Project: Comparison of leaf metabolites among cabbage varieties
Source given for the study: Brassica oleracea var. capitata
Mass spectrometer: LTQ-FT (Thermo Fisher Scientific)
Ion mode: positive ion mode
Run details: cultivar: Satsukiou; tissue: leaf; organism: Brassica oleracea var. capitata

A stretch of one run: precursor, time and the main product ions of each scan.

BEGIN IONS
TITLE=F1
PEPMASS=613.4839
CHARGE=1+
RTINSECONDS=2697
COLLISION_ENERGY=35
333.226 7
335.309 8
337.351 12
397.325 7
448.328 6
475.392 6
489.369 9
493.573 5
501.365 7
503.361 24
515.407 6
521.382 48
525.406 5
529.381 10
539.342 29
543.531 6
555.579 5
557.395 8
559.417 6
571.459 5
577.493 8
595.475 100
END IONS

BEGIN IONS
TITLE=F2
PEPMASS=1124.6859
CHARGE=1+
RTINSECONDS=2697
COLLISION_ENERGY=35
994.581 8
995.720 5
1037.648 3
1038.725 4
1065.678 100
1066.666 83
1095.798 3
1096.725 3
1105.729 22
1106.721 21
END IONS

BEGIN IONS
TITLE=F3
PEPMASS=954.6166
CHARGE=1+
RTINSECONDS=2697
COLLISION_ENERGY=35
307.991 8
512.572 8
517.294 9
535.379 9
595.418 13
613.500 95
624.150 7
677.363 7
698.151 8
712.792 17
721.746 14
739.508 8
750.037 8
775.066 8
807.392 60
824.969 41
842.418 12
866.864 7
918.215 27
925.286 7
936.116 100
936.731 18
END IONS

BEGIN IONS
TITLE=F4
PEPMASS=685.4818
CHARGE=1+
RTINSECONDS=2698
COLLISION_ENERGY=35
321.005 13
407.408 14
429.146 40
469.461 20
473.177 12
549.915 18
558.444 12
566.626 11
573.432 100
586.305 11
587.586 26
588.788 13
605.691 15
621.390 20
623.656 22
624.686 17
625.619 17
641.154 15
653.340 11
658.123 12
667.876 32
674.327 10
END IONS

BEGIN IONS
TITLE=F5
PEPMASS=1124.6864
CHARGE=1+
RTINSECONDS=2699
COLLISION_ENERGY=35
863.611 2
994.566 7
995.651 6
1037.669 4
1038.683 4
1065.703 100
1066.649 84
1095.673 3
1096.671 3
1105.693 23
1106.674 22
END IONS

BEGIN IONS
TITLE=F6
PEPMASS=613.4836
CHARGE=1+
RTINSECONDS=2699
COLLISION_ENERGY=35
213.228 4
333.362 6
335.294 10
337.295 6
355.357 5
389.451 5
447.422 4
448.333 7
451.297 5
489.448 7
501.526 5
503.452 16
517.509 6
521.397 46
529.461 8
539.430 27
543.457 6
557.573 8
559.367 6
577.601 8
585.453 5
595.428 100
END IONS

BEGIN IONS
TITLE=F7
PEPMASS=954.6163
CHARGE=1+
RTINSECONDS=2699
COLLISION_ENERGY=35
313.336 5
335.152 6
466.276 5
507.370 6
595.444 15
613.466 44
695.296 5
732.037 5
774.322 6
789.345 7
791.530 5
806.344 21
807.253 21
824.359 19
825.113 16
842.400 13
855.428 5
861.363 7
892.861 5
935.573 10
936.264 100
937.637 6
END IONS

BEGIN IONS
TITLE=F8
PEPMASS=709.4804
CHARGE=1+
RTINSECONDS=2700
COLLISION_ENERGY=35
225.261 2
291.200 3
299.342 8
312.254 3
329.319 3
337.234 3
355.210 4
359.757 4
431.260 4
448.403 4
467.660 3
499.553 3
510.007 3
526.543 4
593.307 6
596.434 28
597.559 100
611.538 2
615.621 4
638.191 4
690.733 8
691.645 8
END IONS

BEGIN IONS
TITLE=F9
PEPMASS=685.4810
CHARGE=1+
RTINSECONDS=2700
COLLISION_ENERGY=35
216.906 27
281.352 22
303.985 13
317.261 72
386.194 20
390.931 23
393.068 30
396.285 7
425.346 30
429.032 23
497.124 10
502.614 11
510.377 14
573.587 92
587.382 100
600.590 14
605.516 15
608.818 35
621.624 8
653.054 10
666.582 39
667.495 59
END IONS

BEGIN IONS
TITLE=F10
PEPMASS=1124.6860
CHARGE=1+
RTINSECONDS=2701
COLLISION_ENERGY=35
863.545 2
864.545 2
898.597 3
994.596 8
995.755 7
1037.687 4
1038.740 4
1065.702 100
1066.656 97
1095.609 4
1096.667 4
1105.697 20
1106.660 25
END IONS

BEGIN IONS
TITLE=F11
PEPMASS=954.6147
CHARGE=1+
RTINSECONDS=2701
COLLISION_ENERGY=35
443.827 6
467.269 5
485.301 4
503.389 6
595.452 4
613.458 42
629.432 4
630.994 7
677.294 5
708.854 5
774.581 5
789.381 12
806.666 16
807.403 28
824.357 15
825.355 30
842.501 13
861.189 7
873.068 6
935.900 15
936.503 100
937.836 4
END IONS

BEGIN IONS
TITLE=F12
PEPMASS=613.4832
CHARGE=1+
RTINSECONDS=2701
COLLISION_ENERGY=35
299.217 5
335.365 11
337.406 7
355.425 6
447.473 5
448.254 9
451.406 6
475.344 6
489.449 10
501.481 6
503.490 26
515.351 5
517.483 6
521.472 55
529.444 8
531.541 5
539.524 27
543.559 9
557.475 10
559.550 7
577.430 8
595.481 100
END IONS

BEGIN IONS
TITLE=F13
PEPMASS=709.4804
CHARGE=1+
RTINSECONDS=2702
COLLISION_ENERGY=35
317.120 2
471.200 3
579.404 3
596.318 9
597.458 100
611.371 4
690.497 2
691.545 5
END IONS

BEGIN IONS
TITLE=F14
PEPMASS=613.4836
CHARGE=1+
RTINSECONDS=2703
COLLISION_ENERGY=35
259.252 5
333.267 4
335.273 8
337.377 8
355.245 5
379.427 4
383.386 6
447.262 4
448.279 7
451.353 5
475.380 7
489.373 10
501.378 5
503.465 18
517.319 4
521.510 50
529.408 7
539.441 25
543.421 7
557.494 6
577.433 7
595.484 100
END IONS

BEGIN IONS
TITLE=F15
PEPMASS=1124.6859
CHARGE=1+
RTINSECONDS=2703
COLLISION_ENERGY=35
994.595 7
995.615 7
1037.693 3
1038.706 3
1065.665 100
1066.633 83
1095.659 3
1096.732 3
1105.673 20
1106.692 22
END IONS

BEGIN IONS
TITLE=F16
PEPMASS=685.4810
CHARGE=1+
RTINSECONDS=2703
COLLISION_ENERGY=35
331.343 13
338.284 13
373.235 9
403.332 25
415.147 15
426.350 11
446.137 14
490.387 13
541.725 9
572.562 13
573.392 13
578.540 15
587.392 100
605.542 10
617.240 20
621.186 11
627.372 42
635.045 14
644.358 18
653.008 12
657.313 25
667.317 34
END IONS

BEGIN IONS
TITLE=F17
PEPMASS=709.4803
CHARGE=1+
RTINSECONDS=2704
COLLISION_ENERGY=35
261.146 4
339.306 4
363.201 5
396.317 4
397.391 4
452.989 3
458.197 2
482.210 3
497.084 5
499.063 4
509.063 3
512.522 2
541.639 4
575.488 4
595.406 2
596.901 25
597.586 100
611.376 11
638.453 4
690.185 4
691.404 10
692.581 4
END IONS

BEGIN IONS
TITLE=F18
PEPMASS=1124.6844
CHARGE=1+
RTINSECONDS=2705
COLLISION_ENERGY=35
863.538 3
994.570 6
995.708 7
1037.645 2
1038.748 4
1065.705 81
1066.654 100
1095.653 2
1096.761 4
1105.715 17
1106.763 25
END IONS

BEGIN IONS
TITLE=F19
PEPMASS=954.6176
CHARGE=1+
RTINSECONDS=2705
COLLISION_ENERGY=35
308.043 10
337.216 5
467.023 8
503.825 5
595.717 17
611.021 10
613.413 50
629.228 6
659.039 5
695.705 8
697.238 6
775.555 5
789.378 5
807.435 23
824.372 14
825.311 21
842.396 6
861.149 6
878.851 4
879.487 10
918.395 9
936.344 100
END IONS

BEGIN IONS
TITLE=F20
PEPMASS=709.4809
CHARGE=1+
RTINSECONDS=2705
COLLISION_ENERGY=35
317.210 4
354.378 2
453.009 3
467.526 3
500.441 4
579.456 2
596.418 12
597.596 100
611.560 6
614.357 3
END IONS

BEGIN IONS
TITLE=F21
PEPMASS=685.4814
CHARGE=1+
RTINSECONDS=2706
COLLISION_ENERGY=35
261.125 57
373.052 33
377.826 18
425.419 29
428.057 36
485.249 30
523.535 6
573.514 25
587.449 77
605.768 43
611.210 31
621.439 16
625.290 40
627.526 9
628.716 100
643.230 5
658.393 23
667.114 16
668.106 18
669.462 27
END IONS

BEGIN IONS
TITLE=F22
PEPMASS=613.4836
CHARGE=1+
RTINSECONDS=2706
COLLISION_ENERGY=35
261.185 6
313.300 7
315.236 6
329.320 7
333.311 8
335.268 11
337.282 9
355.320 8
369.346 10
448.293 10
461.403 7
487.386 7
489.397 12
503.488 20
515.610 6
521.440 53
529.515 7
539.490 35
543.577 7
557.413 10
577.588 7
595.481 100
END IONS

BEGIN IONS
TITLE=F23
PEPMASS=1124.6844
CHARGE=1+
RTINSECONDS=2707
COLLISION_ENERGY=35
994.607 7
995.659 8
1037.692 3
1038.685 4
1065.696 93
1066.655 100
1095.628 3
1096.696 3
1105.708 22
1106.678 24
END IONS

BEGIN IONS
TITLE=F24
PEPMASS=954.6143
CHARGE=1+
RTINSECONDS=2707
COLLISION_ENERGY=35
308.075 13
467.309 14
479.397 5
573.371 7
613.551 65
647.078 6
713.340 5
757.053 7
773.712 9
774.338 12
776.337 13
789.050 10
806.713 23
807.348 32
813.930 6
824.136 13
825.260 21
880.792 8
884.407 10
918.248 5
935.803 25
936.450 100
END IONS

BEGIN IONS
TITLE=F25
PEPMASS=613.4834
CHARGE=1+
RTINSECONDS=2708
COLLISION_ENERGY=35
313.283 5
335.322 9
337.321 7
447.400 5
448.183 7
451.315 5
487.355 5
489.384 14
491.420 5
503.481 19
515.415 6
517.487 8
521.398 44
529.410 6
531.499 5
539.507 29
543.385 11
555.605 6
557.435 8
559.417 5
577.331 7
595.476 100
END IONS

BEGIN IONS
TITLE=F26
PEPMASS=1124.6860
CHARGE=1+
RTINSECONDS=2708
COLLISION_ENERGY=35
863.453 2
994.581 7
995.601 7
1037.685 3
1038.663 3
1065.685 100
1066.656 94
1095.579 3
1096.567 3
1105.653 22
1106.628 23
END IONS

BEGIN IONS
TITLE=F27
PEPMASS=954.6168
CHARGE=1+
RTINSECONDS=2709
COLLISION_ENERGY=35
335.253 6
431.318 3
467.450 3
503.129 3
543.663 4
595.490 4
613.383 40
697.495 6
727.624 3
774.514 7
792.453 3
806.633 9
807.461 23
823.152 4
824.504 13
825.359 16
842.154 9
861.524 5
893.488 4
895.156 3
918.545 5
936.272 100
END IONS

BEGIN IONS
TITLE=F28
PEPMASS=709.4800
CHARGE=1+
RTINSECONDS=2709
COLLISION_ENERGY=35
453.306 3
471.418 3
523.196 2
575.428 2
579.452 3
596.454 10
597.456 100
611.398 3
691.450 6
END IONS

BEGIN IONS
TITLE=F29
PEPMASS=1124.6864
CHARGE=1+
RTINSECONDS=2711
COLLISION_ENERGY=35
994.589 8
995.660 8
1037.648 4
1038.646 4
1065.661 100
1066.671 99
1095.656 4
1096.640 3
1105.640 23
1106.678 27
END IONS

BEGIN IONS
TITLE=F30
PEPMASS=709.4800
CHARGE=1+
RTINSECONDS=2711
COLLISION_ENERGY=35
597.521 100
611.441 5
691.450 3
END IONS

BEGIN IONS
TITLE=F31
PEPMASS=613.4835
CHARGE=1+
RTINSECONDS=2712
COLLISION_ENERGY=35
259.241 5
299.250 6
317.354 5
333.335 8
335.340 7
337.362 11
341.333 6
355.325 5
439.339 5
448.343 10
451.343 5
475.455 5
489.340 8
503.509 23
517.502 5
521.510 45
529.418 9
539.425 32
543.518 7
557.484 8
577.313 6
595.471 100
END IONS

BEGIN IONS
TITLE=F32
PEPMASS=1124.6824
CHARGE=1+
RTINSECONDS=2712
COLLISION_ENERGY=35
863.481 3
864.579 2
994.627 7
995.725 7
1037.667 2
1038.587 4
1065.711 77
1066.646 100
1095.605 3
1096.706 3
1105.731 17
1106.660 24
END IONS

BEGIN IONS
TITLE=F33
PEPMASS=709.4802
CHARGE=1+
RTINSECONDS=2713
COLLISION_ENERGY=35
353.180 5
387.365 4
397.219 6
401.160 3
403.207 3
415.379 8
449.438 4
452.755 5
467.524 5
470.830 4
487.573 3
501.121 4
506.234 6
538.031 4
541.714 6
596.963 33
597.641 100
611.559 19
615.511 4
620.665 9
690.160 6
691.589 10
END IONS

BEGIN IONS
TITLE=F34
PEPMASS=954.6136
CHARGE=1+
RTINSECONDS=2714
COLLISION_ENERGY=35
297.968 4
308.267 17
369.207 4
389.464 4
519.655 5
595.592 6
613.435 57
629.277 3
659.033 7
686.443 9
756.528 5
757.609 8
789.348 4
807.280 44
823.914 12
825.199 14
842.507 6
843.356 4
895.155 4
922.386 7
925.767 8
936.393 100
END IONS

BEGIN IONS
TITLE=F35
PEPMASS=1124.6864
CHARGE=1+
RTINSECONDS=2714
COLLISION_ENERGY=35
863.651 2
994.570 7
995.688 6
1037.811 3
1038.698 3
1065.691 81
1066.673 100
1095.612 3
1096.705 4
1105.657 19
1106.599 24
END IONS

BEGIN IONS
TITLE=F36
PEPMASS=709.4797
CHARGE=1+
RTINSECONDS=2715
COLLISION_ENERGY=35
226.091 2
229.209 3
373.295 2
407.457 2
428.869 4
453.252 5
523.350 4
595.636 5
596.516 15
597.513 100
598.196 3
611.477 11
676.606 3
691.174 12
END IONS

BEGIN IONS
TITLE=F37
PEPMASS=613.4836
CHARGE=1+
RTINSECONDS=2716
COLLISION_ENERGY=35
301.266 6
335.272 11
369.339 8
383.412 7
397.308 8
448.228 16
475.364 7
489.493 11
491.354 6
501.439 6
503.468 34
515.501 8
517.421 8
521.544 56
525.364 6
529.539 10
539.393 33
543.375 9
557.500 12
559.424 8
577.536 11
595.552 100
END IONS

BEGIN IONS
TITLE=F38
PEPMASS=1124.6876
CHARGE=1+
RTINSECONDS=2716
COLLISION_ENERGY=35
863.407 3
864.535 3
898.579 2
994.580 7
995.685 7
1037.590 3
1038.691 3
1065.624 84
1066.633 100
1095.581 3
1096.667 4
1105.666 19
1106.674 27
END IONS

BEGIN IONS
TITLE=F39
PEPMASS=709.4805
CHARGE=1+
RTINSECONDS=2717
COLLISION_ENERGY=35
315.328 3
353.206 3
361.265 2
429.354 6
435.233 4
439.394 4
452.781 4
453.425 3
455.948 3
499.930 2
505.855 2
526.641 2
539.439 2
580.213 3
592.471 3
595.532 4
596.282 3
597.494 100
611.490 7
615.720 3
691.467 6
692.505 2
END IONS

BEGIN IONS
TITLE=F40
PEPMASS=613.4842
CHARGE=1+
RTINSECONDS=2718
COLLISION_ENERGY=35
313.283 5
327.277 6
335.341 10
383.319 5
415.420 5
447.308 5
448.136 12
451.381 8
471.393 5
475.384 8
489.383 13
491.236 5
503.461 22
515.383 5
521.482 47
529.444 6
531.474 5
539.375 35
543.415 11
557.373 8
577.570 7
595.519 100
END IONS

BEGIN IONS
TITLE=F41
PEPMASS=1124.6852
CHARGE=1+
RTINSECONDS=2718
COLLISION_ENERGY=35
863.492 3
864.564 2
994.605 7
995.660 8
1037.689 3
1038.675 5
1065.703 89
1066.655 100
1095.587 3
1096.704 4
1105.711 21
1106.665 28
END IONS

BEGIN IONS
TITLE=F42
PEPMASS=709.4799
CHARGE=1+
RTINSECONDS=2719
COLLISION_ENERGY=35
317.214 5
327.222 4
357.377 2
373.144 2
568.885 2
579.589 2
583.519 3
596.484 6
597.548 100
611.551 7
650.829 3
691.438 5
692.609 3
END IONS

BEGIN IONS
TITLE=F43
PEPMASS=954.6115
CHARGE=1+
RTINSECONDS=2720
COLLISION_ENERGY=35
308.137 5
498.316 4
526.078 4
535.559 5
576.244 4
613.388 12
614.780 5
629.397 7
648.344 4
674.430 8
699.473 4
756.970 5
762.638 5
789.573 9
791.728 5
807.317 24
824.505 17
825.293 36
837.507 4
842.401 20
935.674 12
936.356 100
END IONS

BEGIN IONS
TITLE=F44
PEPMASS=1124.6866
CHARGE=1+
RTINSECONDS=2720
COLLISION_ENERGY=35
864.635 2
899.554 2
994.592 6
995.709 7
1037.702 3
1038.679 3
1065.692 70
1066.674 100
1095.671 3
1096.687 4
1105.641 16
1106.626 25
END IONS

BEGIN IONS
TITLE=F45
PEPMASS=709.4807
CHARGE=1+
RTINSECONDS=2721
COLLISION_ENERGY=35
265.151 3
299.239 3
422.826 2
434.940 2
457.409 3
509.319 2
561.493 2
594.004 3
596.537 22
597.619 100
611.505 5
614.642 5
615.760 3
616.650 4
618.414 2
630.883 2
691.476 4
END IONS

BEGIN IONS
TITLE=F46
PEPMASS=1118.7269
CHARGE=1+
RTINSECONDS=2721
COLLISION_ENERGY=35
486.206 18
672.401 23
678.650 22
762.425 37
781.755 12
799.434 34
801.717 16
882.389 12
909.656 24
961.591 12
962.905 35
989.729 71
990.714 16
1004.617 13
1018.290 21
1031.359 26
1060.727 20
1061.940 22
1073.612 25
1075.889 28
1090.694 33
1091.656 100
END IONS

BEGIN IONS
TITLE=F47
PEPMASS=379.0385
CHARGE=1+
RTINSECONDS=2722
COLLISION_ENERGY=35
309.985 32
310.967 100
END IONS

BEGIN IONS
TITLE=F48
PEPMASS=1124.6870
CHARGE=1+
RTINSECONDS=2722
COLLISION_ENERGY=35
863.453 2
898.599 3
994.640 8
995.668 6
1037.766 4
1038.713 4
1065.665 100
1066.642 94
1095.655 3
1096.636 4
1105.710 22
1106.626 25
END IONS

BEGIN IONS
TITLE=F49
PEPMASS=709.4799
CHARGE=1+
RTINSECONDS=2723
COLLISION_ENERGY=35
523.657 2
595.844 2
597.434 100
611.478 6
691.374 3
END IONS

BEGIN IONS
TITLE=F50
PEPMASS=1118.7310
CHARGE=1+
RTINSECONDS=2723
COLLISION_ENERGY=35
440.529 28
507.470 12
538.342 19
588.242 44
655.475 43
736.710 15
779.661 26
797.308 15
799.528 17
851.545 10
876.107 26
893.476 74
910.269 56
913.491 31
948.939 23
962.610 79
979.704 17
991.547 11
1005.909 20
1073.798 34
1090.390 59
1091.692 100
END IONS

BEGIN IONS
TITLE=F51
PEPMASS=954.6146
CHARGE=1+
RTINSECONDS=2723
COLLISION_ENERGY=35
307.978 9
521.362 4
525.242 4
570.469 3
575.547 4
613.452 37
628.717 17
655.317 4
663.610 5
721.185 4
724.258 5
731.379 4
763.373 6
789.450 19
806.619 16
807.533 11
824.526 14
825.337 21
842.280 8
879.308 6
935.667 8
936.367 100
END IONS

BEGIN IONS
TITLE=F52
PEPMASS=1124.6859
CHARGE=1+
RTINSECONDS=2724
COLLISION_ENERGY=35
863.480 3
898.685 2
994.505 6
995.576 7
1037.720 3
1038.660 4
1065.658 89
1066.648 100
1095.793 4
1096.651 3
1105.645 25
1106.722 27
END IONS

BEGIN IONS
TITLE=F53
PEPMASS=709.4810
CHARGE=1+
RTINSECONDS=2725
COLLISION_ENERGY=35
313.341 5
317.289 2
379.093 2
397.183 3
428.791 2
453.220 2
487.397 5
523.490 2
561.798 2
575.652 3
579.382 5
596.342 14
597.561 100
609.405 2
611.518 5
620.182 2
635.516 2
652.121 2
691.539 4
END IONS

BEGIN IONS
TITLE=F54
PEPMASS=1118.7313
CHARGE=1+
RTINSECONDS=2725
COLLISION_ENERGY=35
496.666 7
519.534 13
521.566 24
704.291 13
705.530 12
718.475 25
722.312 21
763.248 5
782.387 9
795.721 21
863.476 25
881.722 22
960.900 45
962.918 7
1003.738 29
1008.629 56
1059.398 21
1075.839 48
1089.611 16
1091.618 100
1100.690 28
END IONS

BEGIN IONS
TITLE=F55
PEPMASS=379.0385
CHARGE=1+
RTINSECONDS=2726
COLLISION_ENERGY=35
310.156 47
311.012 100
END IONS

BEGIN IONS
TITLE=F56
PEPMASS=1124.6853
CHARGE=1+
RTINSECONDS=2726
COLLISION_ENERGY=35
863.499 3
864.541 2
994.596 8
995.623 6
1037.623 3
1038.651 4
1065.709 100
1066.646 87
1095.691 5
1096.690 3
1105.699 24
1106.690 23
END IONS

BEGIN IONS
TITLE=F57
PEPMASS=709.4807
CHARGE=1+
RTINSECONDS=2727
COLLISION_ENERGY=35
317.256 2
471.000 3
519.581 2
579.414 2
596.577 16
597.516 100
611.533 3
691.363 7
END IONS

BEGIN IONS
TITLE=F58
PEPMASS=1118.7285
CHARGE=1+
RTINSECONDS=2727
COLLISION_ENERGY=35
502.247 5
568.145 13
587.299 6
643.421 2
697.598 10
705.418 18
723.656 16
734.527 37
736.427 17
823.490 13
828.574 15
830.586 13
854.551 13
864.105 7
875.555 5
877.830 11
930.740 6
962.764 14
985.855 24
1013.831 26
1089.425 20
1091.719 100
END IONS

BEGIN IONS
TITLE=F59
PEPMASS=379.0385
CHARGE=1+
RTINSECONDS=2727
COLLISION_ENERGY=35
309.972 35
310.982 100
END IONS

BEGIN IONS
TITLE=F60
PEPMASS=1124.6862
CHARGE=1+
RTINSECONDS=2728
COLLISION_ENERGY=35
994.555 5
995.602 7
1037.692 2
1038.775 3
1065.634 67
1066.639 100
1095.657 2
1096.641 3
1105.664 13
1106.696 25
END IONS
